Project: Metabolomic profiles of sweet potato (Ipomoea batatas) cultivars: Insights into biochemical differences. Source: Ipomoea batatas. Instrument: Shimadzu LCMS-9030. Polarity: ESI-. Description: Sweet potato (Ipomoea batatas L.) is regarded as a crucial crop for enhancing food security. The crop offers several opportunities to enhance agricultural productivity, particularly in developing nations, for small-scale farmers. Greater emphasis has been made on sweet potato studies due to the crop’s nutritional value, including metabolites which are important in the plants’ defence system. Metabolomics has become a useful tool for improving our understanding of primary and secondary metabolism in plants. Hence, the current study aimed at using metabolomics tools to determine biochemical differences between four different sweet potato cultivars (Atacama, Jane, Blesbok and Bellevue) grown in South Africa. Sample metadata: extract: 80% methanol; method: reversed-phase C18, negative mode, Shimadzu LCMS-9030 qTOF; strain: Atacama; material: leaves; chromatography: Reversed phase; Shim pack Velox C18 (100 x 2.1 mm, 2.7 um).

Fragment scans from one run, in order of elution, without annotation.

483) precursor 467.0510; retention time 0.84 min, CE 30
207.0533|100

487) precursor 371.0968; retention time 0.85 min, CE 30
209.0568|20  191.0554|100  135.0435|36

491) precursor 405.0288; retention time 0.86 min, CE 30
191.0578|27  191.0224|27  125.0118|28  111.0085|100

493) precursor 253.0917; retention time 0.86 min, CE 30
115.0018|100

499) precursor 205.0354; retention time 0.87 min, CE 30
196.1301|100

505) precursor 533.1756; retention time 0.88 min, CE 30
191.0555|100

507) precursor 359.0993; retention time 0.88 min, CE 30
135.0444|100

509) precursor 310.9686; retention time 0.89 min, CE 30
111.0089|100

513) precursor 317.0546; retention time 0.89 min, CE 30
317.0569|73  225.0071|100  173.0443|48  134.9755|46  125.0231|36

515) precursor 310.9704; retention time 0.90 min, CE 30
261.0490|11  191.0543|36  134.9628|44  111.0085|100

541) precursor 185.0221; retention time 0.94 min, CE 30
110.9842|100

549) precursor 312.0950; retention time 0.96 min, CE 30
134.0472|100

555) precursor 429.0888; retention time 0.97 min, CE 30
258.2764|5  191.0552|100

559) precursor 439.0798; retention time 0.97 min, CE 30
135.0443|100

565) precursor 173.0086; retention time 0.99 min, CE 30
125.3361|100

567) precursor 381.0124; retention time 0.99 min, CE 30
301.0546|100  169.0124|44  168.0074|53  149.9986|32  125.0251|66

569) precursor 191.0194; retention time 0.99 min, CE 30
111.0080|100

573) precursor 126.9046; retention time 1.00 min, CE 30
126.9043|100

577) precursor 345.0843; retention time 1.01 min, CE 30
137.0248|100

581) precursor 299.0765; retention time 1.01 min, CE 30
137.0241|71  126.9049|100

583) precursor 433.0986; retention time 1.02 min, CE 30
433.1021|38  168.0063|100

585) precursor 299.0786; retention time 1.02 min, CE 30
126.9054|100

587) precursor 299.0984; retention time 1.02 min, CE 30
126.9052|100

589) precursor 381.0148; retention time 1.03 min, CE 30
301.0544|100  168.0058|47  139.7571|29

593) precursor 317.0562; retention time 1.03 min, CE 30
317.0529|100

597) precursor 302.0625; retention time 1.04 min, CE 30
126.0254|100

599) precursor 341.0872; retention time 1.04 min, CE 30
161.0267|100

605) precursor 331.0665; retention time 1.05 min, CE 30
168.0074|100

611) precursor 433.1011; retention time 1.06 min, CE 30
433.0981|30  168.0054|100

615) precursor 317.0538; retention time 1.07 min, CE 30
152.9301|100
